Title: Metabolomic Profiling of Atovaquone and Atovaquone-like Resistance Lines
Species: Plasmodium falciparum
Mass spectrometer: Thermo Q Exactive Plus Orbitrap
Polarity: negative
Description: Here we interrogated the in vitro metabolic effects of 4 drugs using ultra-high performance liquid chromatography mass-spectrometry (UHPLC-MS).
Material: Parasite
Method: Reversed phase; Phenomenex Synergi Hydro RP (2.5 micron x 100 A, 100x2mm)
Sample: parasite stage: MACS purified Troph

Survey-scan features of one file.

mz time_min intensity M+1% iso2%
173.104 1.16 1.2e6 5 -
102.056 1.16 9.7e5 5 -
156.028 1.20 1.1e6 4 -
324.203 1.20 8.3e5 13 -
227.065 1.21 4.4e6 7 -
186.038 1.21 2.7e6 5 -
213.049 1.21 2.3e6 5 -
401.098 1.21 2.3e6 12 -
170.043 1.21 1.2e6 7 -
309.068 1.21 1.1e6 9 -
483.101 1.21 9.6e5 - -
319.094 1.22 1.4e7 11 4
131.046 1.22 5.7e6 4 -
239.077 1.22 5.2e6 - -
104.035 1.22 3.1e6 4 -
335.068 1.22 1.6e6 8 -
364.116 1.22 1.3e6 10 -
113.036 1.22 1.1e6 6 -
391.127 1.22 9.5e5 13 -
200.054 1.22 9.4e5 - -
145.062 1.23 2.6e7 0 1
325.125 1.23 3.6e6 13 -
118.051 1.23 3.1e6 5 -
405.142 1.23 2.5e6 12 4
284.099 1.23 2.5e6 9 9
286.114 1.23 2.5e6 - -
327.141 1.23 2.4e6 13 -
300.130 1.23 2.4e6 13 -
298.114 1.23 2.0e6 9 -
146.065 1.23 1.4e6 11 -
270.119 1.23 1.2e6 - -
88.040 1.23 1.1e6 - -
311.110 1.23 1.0e6 - -
268.104 1.23 9.9e5 - -
497.172 1.24 9.8e6 15 8
369.145 1.24 2.2e6 14 4
513.145 1.24 1.0e6 18 14
383.161 1.25 9.4e6 14 4
735.271 1.25 1.3e6 27 11
130.051 1.26 2.0e6 - -
161.045 1.27 9.2e5 12 -
237.091 1.28 4.3e8 8 4
419.170 1.28 9.2e7 17 4
475.190 1.28 6.4e7 17 8
417.155 1.28 3.8e7 15 4
713.289 1.28 3.7e6 27 11
238.089 1.28 1.9e6 - -
181.072 1.29 2.8e7 6 1
179.056 1.29 1.0e7 6 -
241.092 1.29 1.6e6 12 -
89.024 1.29 1.0e6 - -
119.035 1.29 9.6e5 6 42
113.024 1.29 8.6e5 11 -
238.094 1.32 2.8e7 - -
237.128 1.32 7.5e5 9 -
616.209 1.34 1.1e6 21 9
658.256 1.35 1.9e6 23 8
420.158 1.36 7.1e6 9 4
378.111 1.36 7.0e6 11 4
320.075 1.37 1.3e6 9 2
322.091 1.38 8.4e5 - -
561.176 1.39 9.2e5 19 5
387.144 1.40 9.1e5 12 5
114.056 1.41 4.9e6 4 -
168.043 1.42 6.1e6 4 1
272.090 1.42 9.0e5 8 -
242.079 1.43 2.5e7 8 1
140.012 1.43 2.1e7 2 1
323.078 1.43 2.9e6 - -
281.031 1.43 1.3e6 5 -
425.146 1.43 8.3e5 14 -
373.165 1.45 9.7e5 12 5
217.119 1.47 1.1e6 10 -
222.015 1.48 1.0e6 - -
187.109 1.50 7.7e5 8 -
195.087 1.51 4.7e6 8 2
163.061 1.53 5.3e6 7 1
223.082 1.53 5.3e6 9 2
401.160 1.53 8.0e5 17 -
280.140 1.56 6.3e6 12 1
415.183 1.56 3.0e6 17 2
252.145 1.56 1.9e6 11 1
299.138 1.57 1.7e6 13 -
298.151 1.57 1.5e6 10 -
296.135 1.57 1.4e6 11 -
116.072 1.58 3.5e7 0 -
255.132 1.59 2.3e6 12 -
117.075 1.59 2.0e6 2 -
198.075 1.60 3.7e6 8 1
211.001 1.65 8.2e5 6 -
128.072 1.67 1.5e7 7 -
210.075 1.68 2.5e6 9 1
225.098 1.74 3.1e6 8 1
165.077 1.75 2.6e6 7 1
173.093 1.79 8.6e5 8 2
168.066 1.80 2.3e6 9 1
141.017 1.83 1.5e7 5 1
223.020 1.83 1.2e6 7 -
156.991 1.83 1.1e6 5 -
230.047 1.91 2.5e6 8 5
148.044 1.92 1.4e7 0 5
149.047 1.92 7.9e5 2 5
217.119 2.10 7.9e5 10 2
253.086 2.14 1.5e6 9 5
217.003 2.20 2.4e6 - -
387.118 2.36 3.0e6 12 2
130.087 2.40 8.4e7 7 -
283.164 2.42 4.8e6 13 1
212.090 2.42 3.9e6 - -
283.164 2.58 5.0e6 13 1
150.042 2.58 1.2e6 5 -
130.087 2.60 1.2e8 6 -
226.075 2.60 1.7e6 6 3
261.182 2.60 1.6e6 13 -
116.929 2.61 5.7e6 - -
333.143 2.63 2.2e6 16 2
311.161 2.64 1.7e6 18 -
383.122 2.65 2.6e6 21 1
180.066 2.66 3.4e7 10 1
361.141 2.66 1.9e6 18 4
262.069 2.71 1.1e6 12 -
201.124 2.73 1.2e6 9 -
203.067 2.74 1.3e6 9 -
135.031 2.83 2.2e7 6 -
293.052 2.83 1.4e6 11 -
217.034 2.84 1.5e6 9 -
189.052 2.93 6.1e6 7 1
158.939 2.97 1.1e6 2 3
239.033 3.00 2.4e6 8 1
253.086 3.00 1.5e6 8 4
203.067 3.03 1.7e6 7 2
219.062 3.10 1.4e6 7 2
373.209 3.20 1.1e6 16 1
141.017 3.22 1.1e7 5 1
217.003 3.22 3.1e6 - -
249.978 3.22 1.1e6 8 4
155.002 3.22 8.6e5 - -
121.029 3.22 7.8e5 - -
254.116 3.28 1.1e6 9 -
228.049 3.35 1.5e6 10 2
168.028 3.36 8.1e5 5 -
337.063 3.39 7.6e5 11 -
316.084 3.40 9.0e5 16 -
315.081 3.43 7.9e6 - -
146.063 3.43 9.3e5 4 -
146.064 3.46 9.4e5 6 -
244.022 3.46 7.4e5 7 -
243.098 3.47 5.7e6 10 1
148.050 3.47 3.4e6 - -
346.010 3.47 8.4e5 - -
146.027 3.49 1.4e6 6 -
293.099 3.51 8.5e6 12 2
146.046 3.52 4.7e8 6 -
128.035 3.52 1.3e7 5 -
102.056 3.52 4.7e6 5 -
245.971 3.52 1.7e6 7 -
147.043 3.52 9.7e5 8 -
146.028 3.55 1.0e6 6 -
146.065 3.55 9.3e5 7 -
229.083 3.63 5.0e7 10 1
398.118 3.65 1.9e6 14 2
87.045 3.66 9.8e6 4 -
228.049 3.74 1.2e6 - -
382.173 3.75 4.5e6 18 2
187.109 3.79 1.5e6 8 -
217.003 3.97 3.4e6 7 2
158.939 3.97 9.8e5 - -
141.017 4.09 1.1e7 5 1
155.002 4.09 9.0e5 - -
137.040 4.34 8.8e6 0 1
287.050 4.34 6.4e6 10 1
133.033 4.34 3.8e6 1 -
292.060 4.34 1.2e6 - -
114.020 4.34 9.6e5 8 2
231.955 4.34 7.5e5 - -
132.030 4.38 9.4e7 - -
115.004 4.38 2.5e6 7 2
88.040 4.38 2.4e6 - -
265.068 4.38 8.2e5 9 2
214.033 4.51 1.5e6 - -
171.041 4.57 4.3e6 7 1
189.052 4.57 2.9e6 7 1
211.034 4.58 7.7e5 6 -
246.073 4.76 1.3e6 - -
151.061 4.91 1.8e6 6 -
155.002 4.91 9.9e5 - -
141.017 4.98 1.1e7 5 -
96.970 4.98 7.4e5 - -
203.067 5.12 1.1e6 8 2
233.078 5.28 2.5e6 9 1
249.978 5.51 1.5e6 - -
290.099 5.61 9.8e5 - -
272.089 5.72 1.1e6 11 -
333.059 5.72 8.8e5 9 2
241.012 5.82 4.6e6 7 2
547.121 5.82 2.4e6 17 4
258.038 5.82 1.9e6 6 2
351.133 5.92 1.4e6 20 -
164.072 5.93 4.9e7 10 -
246.075 5.93 2.7e6 - -
260.059 5.93 9.5e5 10 4
179.056 5.96 1.2e6 6 -
425.081 6.01 1.9e6 14 8
195.051 6.04 1.1e7 7 1
135.030 6.12 1.5e6 5 2
247.093 6.19 1.7e6 10 1
267.073 6.23 4.9e6 11 -
232.975 6.32 8.3e5 7 -
445.053 6.46 1.2e7 12 2
467.035 6.46 1.3e6 11 -
247.093 6.70 5.5e6 10 1
217.003 6.70 4.0e6 7 -
231.098 6.70 1.7e6 9 4
121.029 6.70 9.5e5 - -
269.075 6.70 7.6e5 10 -
211.001 6.81 1.1e6 - -
383.114 6.84 3.3e6 14 5
481.091 6.86 2.5e6 12 4
178.973 6.87 2.4e6 2 -
174.947 6.87 9.6e5 - -
160.935 6.89 1.2e6 - -
216.928 6.90 1.8e6 - -
412.882 6.90 1.5e6 - -
314.905 6.90 1.3e6 - -
115.921 6.90 7.5e5 - -
196.894 6.97 2.7e6 - -
156.991 7.01 8.5e5 - -
345.070 7.02 2.6e6 9 2
96.960 7.05 1.4e6 - -
151.061 7.06 9.6e5 - -
96.979 7.07 1.0e6 - -
156.991 7.08 1.2e6 - -
96.976 7.08 1.0e6 - -
96.977 7.08 9.8e5 - -
96.960 7.09 1.6e6 - -
96.979 7.09 8.8e5 - -
98.974 7.12 3.4e6 - -
96.969 7.13 4.0e8 - -
684.831 7.13 1.3e6 - -
178.940 7.13 8.4e5 - -
194.946 7.16 2.4e8 0 2
140.976 7.16 2.1e6 - -
96.962 7.16 1.2e6 - -
292.923 7.17 1.1e8 0 3
96.979 7.18 1.4e6 - -
176.936 7.19 5.9e7 - -
245.043 7.19 2.6e6 5 -
158.925 7.19 1.0e6 - -
195.950 7.19 7.5e5 - -
390.900 7.20 2.4e7 1 3
96.979 7.20 1.2e6 - -
96.960 7.21 1.4e6 - -
488.877 7.22 8.3e6 - -
586.854 7.22 3.7e6 - -
96.980 7.22 1.2e6 - -
96.960 7.23 1.3e6 - -
211.001 7.25 1.2e6 - -
429.058 7.28 9.1e5 14 -
259.022 7.35 3.8e7 7 1
356.999 7.35 2.2e7 7 2
454.976 7.35 8.6e6 5 2
519.052 7.35 2.5e6 11 4
552.953 7.35 1.9e6 7 4
130.944 7.40 1.2e6 - -
115.921 7.40 8.8e5 - -
140.986 7.41 1.9e6 3 5
151.061 7.42 1.1e6 - -
310.202 7.42 9.0e5 19 -
142.972 7.42 9.0e5 - -
289.213 7.42 8.8e5 15 -
345.276 7.43 7.9e5 20 -
178.973 7.44 2.3e6 2 1
103.040 7.44 1.9e6 5 -
216.928 7.44 1.4e6 - -
122.976 7.44 1.0e6 3 5
89.024 7.44 9.0e5 3 -
141.017 7.45 7.1e6 4 1
217.003 7.45 1.4e6 7 -
321.231 7.45 1.1e6 16 31
119.035 7.45 9.0e5 5 -
304.115 7.46 1.7e6 11 1
325.115 7.47 2.4e6 14 -
132.946 7.49 6.3e6 - -
134.895 7.49 5.1e6 - -
289.033 7.49 3.5e6 8 2
134.943 7.49 2.2e6 - -
136.892 7.49 1.6e6 - -
154.928 7.49 1.1e6 - -
387.010 7.49 1.0e6 7 2
197.808 7.50 4.8e6 2 47
195.811 7.50 3.9e6 2 -
326.989 7.51 1.1e6 6 3
229.012 7.52 4.9e6 6 2
200.098 7.54 6.9e6 9 68
177.040 7.55 7.5e5 6 -
204.092 7.61 8.2e5 - -
146.046 7.64 1.5e7 0 1
147.049 7.64 9.3e5 2 -
260.154 7.65 1.4e6 13 -
259.160 7.65 1.1e6 6 16
256.160 7.68 1.3e7 12 67
268.983 7.68 1.1e6 4 3
343.020 7.68 9.9e5 7 3
171.006 7.69 2.1e7 3 1
125.001 7.75 3.5e6 4 37
89.024 7.76 1.2e8 3 1
233.078 7.76 4.5e6 8 1
157.025 7.76 2.2e6 6 -
92.928 7.76 9.1e5 - -
203.067 7.79 2.0e6 8 -
199.038 7.84 1.2e7 6 6
137.023 7.84 2.3e6 4 1
155.002 7.84 1.8e6 - -
146.983 7.84 1.3e6 3 32
115.021 7.88 1.1e6 3 -
144.030 7.89 4.9e6 6 1
126.020 7.89 1.6e6 5 11
135.027 7.89 1.1e6 4 -
128.035 7.90 7.5e7 6 1
164.012 7.91 3.4e6 6 35
257.078 7.91 8.0e5 12 -
226.012 7.92 9.2e5 6 -
185.994 7.93 8.5e5 5 29
210.038 7.93 8.0e5 8 -
229.012 7.99 4.4e6 6 -
171.027 8.02 1.6e6 - -
321.231 8.02 8.1e5 18 -
110.985 8.04 2.4e6 - -
211.001 8.04 1.4e6 5 -
334.033 8.05 3.2e6 12 2
203.083 8.07 5.0e6 13 1
249.055 8.09 1.3e6 9 5
116.972 8.15 9.8e5 - -
184.002 8.21 2.7e6 3 2
247.093 8.25 5.3e6 10 1
259.022 8.26 1.3e6 7 -
178.973 8.26 1.2e6 - -
223.020 8.27 1.1e6 8 -
217.083 8.36 1.9e6 9 -
613.160 8.37 5.1e6 22 7
306.076 8.39 8.4e7 11 4
404.053 8.39 1.5e6 11 4
307.075 8.39 7.7e5 - -
328.058 8.40 4.0e6 10 1
635.142 8.40 7.4e5 25 8
160.061 8.50 1.2e6 6 -
194.095 8.59 1.8e6 9 33
141.017 8.60 2.5e7 - -
103.040 8.60 6.6e6 4 -
127.001 8.60 2.3e6 - -
185.043 8.60 2.2e6 7 -
223.020 8.60 1.6e6 7 -
121.029 8.60 1.3e6 7 5
178.973 8.60 1.3e6 2 -
158.119 8.60 9.4e5 - -
116.972 8.60 9.0e5 - -
159.103 8.60 8.0e5 - -
142.020 8.63 1.2e6 - -
143.991 8.74 3.0e6 2 1
124.984 8.76 4.6e6 - -
146.966 8.78 9.6e6 - -
219.977 8.78 8.1e5 4 -
161.914 8.79 8.9e5 - -
188.018 8.82 8.9e5 5 -
130.051 8.88 3.1e6 5 -
155.010 8.91 1.8e6 5 6
308.125 8.91 1.5e6 14 -
103.040 8.97 6.8e6 - -
127.001 8.97 2.0e6 - -
194.095 8.97 1.3e6 - -
151.061 8.97 1.2e6 - -
171.027 8.97 8.2e5 - -
185.043 9.00 2.0e6 - -
116.929 9.00 1.8e6 - -
223.020 9.00 1.6e6 - -
178.973 9.00 1.0e6 - -
299.006 9.00 8.1e5 - -
273.038 9.00 8.1e5 7 -
168.991 9.09 1.8e6 4 -
130.944 9.13 7.9e5 - -
87.009 9.19 1.3e7 3 1
169.012 9.19 3.1e6 6 -
249.055 9.19 2.5e6 8 5
197.007 9.20 1.3e6 8 -
662.102 9.34 2.1e7 25 4
662.603 9.35 2.5e6 9 -
540.053 9.35 1.5e6 15 4
158.119 9.50 1.8e6 9 -
218.140 9.51 4.2e6 - -
185.043 9.51 1.6e6 7 -
127.001 9.51 1.6e6 4 1
194.095 9.51 8.3e5 8 32
323.029 10.28 4.6e6 10 2
245.114 10.29 9.7e5 12 1
214.181 10.38 1.5e7 13 1
296.185 10.44 1.5e6 - -
362.051 10.59 1.8e6 11 1
347.040 10.60 8.0e6 12 2
223.020 10.67 1.2e6 7 -
117.056 10.75 1.4e6 6 -
